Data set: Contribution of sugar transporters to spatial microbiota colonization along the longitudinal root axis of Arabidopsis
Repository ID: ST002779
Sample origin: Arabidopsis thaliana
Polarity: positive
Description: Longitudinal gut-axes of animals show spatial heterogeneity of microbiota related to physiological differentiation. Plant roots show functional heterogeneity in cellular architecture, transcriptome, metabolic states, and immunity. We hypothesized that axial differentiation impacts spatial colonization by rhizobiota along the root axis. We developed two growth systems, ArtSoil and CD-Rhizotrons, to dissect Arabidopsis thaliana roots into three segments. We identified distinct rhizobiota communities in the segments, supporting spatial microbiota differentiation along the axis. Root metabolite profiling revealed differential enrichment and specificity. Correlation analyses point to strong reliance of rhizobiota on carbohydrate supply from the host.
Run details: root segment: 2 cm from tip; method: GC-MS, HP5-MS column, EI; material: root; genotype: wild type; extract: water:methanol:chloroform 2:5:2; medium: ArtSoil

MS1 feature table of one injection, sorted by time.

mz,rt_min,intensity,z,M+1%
117.039,5.22,2.7e3,-,-
229.067,5.23,1.6e4,1,12
140.027,5.23,8.5e3,-,-
103.053,5.23,8.3e3,-,-
118.045,5.23,7.7e3,-,-
120.059,5.23,7.5e3,-,-
100.012,5.23,6.0e3,-,-
90.033,5.23,5.9e3,-,-
143.009,5.23,4.7e3,-,-
119.035,5.24,3.9e3,-,-
176.086,5.25,2.8e3,-,-
81.013,5.26,2.3e4,-,-
60.025,5.26,1.8e4,-,-
157.054,5.26,1.8e4,1,6
119.072,5.26,1.7e4,-,-
177.100,5.26,1.6e4,1,15
72.036,5.26,1.6e4,-,-
156.046,5.26,1.5e4,-,-
125.029,5.26,1.4e4,-,-
61.011,5.26,1.2e4,-,-
63.005,5.26,1.1e4,-,-
96.005,5.26,1.1e4,-,-
216.060,5.26,9.4e3,-,-
104.049,5.26,9.1e3,-,-
105.025,5.26,5.9e3,-,-
70.020,5.26,5.0e3,-,-
120.077,5.26,4.8e3,-,-
87.049,5.26,4.8e3,-,-
102.033,5.26,4.1e3,-,-
83.022,5.26,3.4e3,-,-
111.025,5.26,3.2e3,-,-
113.046,5.26,3.1e3,-,-
181.075,5.26,3.1e3,-,-
71.985,5.26,2.6e3,-,-
137.046,5.26,2.5e3,-,-
201.192,5.26,2.5e3,-,-
123.033,5.26,1.2e4,-,-
64.010,5.26,7.1e3,-,-
231.070,5.26,3.4e3,-,-
71.028,5.26,2.9e3,-,-
192.109,5.28,3.0e3,-,-
150.050,5.28,2.9e3,-,-
113.042,5.29,3.0e3,-,-
267.011,5.29,2.2e4,-,-
284.041,5.29,2.1e4,-,-
250.988,5.29,1.6e4,1,20
249.981,5.29,1.4e4,-,-
124.995,5.29,8.2e3,-,-
285.039,5.29,7.0e3,-,-
192.001,5.29,6.3e3,-,-
178.989,5.29,6.1e3,-,-
193.978,5.29,5.8e3,-,-
234.966,5.29,5.3e3,1,26
202.996,5.29,4.9e3,-,-
115.001,5.29,4.9e3,-,-
117.017,5.29,4.5e3,-,-
162.966,5.29,4.5e3,-,-
299.053,5.29,4.3e3,-,-
133.510,5.29,3.8e3,-,-
164.974,5.29,3.5e3,-,-
132.041,5.29,2.8e3,-,-
131.035,5.30,1.7e4,-,-
175.036,5.30,1.5e4,-,-
189.016,5.30,1.3e4,1,21
262.108,5.30,9.6e3,-,-
118.994,5.30,5.8e3,-,-
119.031,5.30,5.7e3,-,-
102.964,5.30,4.9e3,-,-
159.110,5.30,4.1e3,-,-
194.977,5.30,3.8e3,-,-
102.998,5.30,3.2e3,-,-
174.040,5.30,3.0e3,-,-
176.034,5.30,3.0e3,-,-
96.002,5.30,2.9e3,-,-
127.020,5.31,1.0e4,-,-
74.015,5.31,3.2e3,-,-
144.079,5.35,4.5e3,-,-
132.079,5.36,1.1e4,-,-
159.102,5.36,3.1e3,-,-
133.037,5.37,2.9e3,-,-
133.033,5.38,2.8e3,-,-
100.011,5.39,2.8e3,-,-
156.079,5.40,2.5e3,-,-
133.037,5.43,2.9e3,-,-
117.067,5.43,5.9e3,-,-
89.039,5.44,1.9e4,1,11
69.067,5.44,9.7e3,1,11
84.091,5.44,4.1e3,-,-
83.004,5.46,1.8e4,-,-
131.054,5.46,1.8e4,-,-
85.020,5.46,7.8e3,-,-
84.023,5.46,5.9e3,-,-
61.015,5.46,5.5e3,-,-
98.026,5.46,4.2e3,-,-
129.072,5.46,3.3e3,-,-
70.012,5.46,2.8e3,-,-
132.055,5.46,2.8e3,-,-
70.016,5.46,2.6e3,-,-
144.043,5.50,1.2e4,1,13
116.049,5.50,1.7e4,-,-
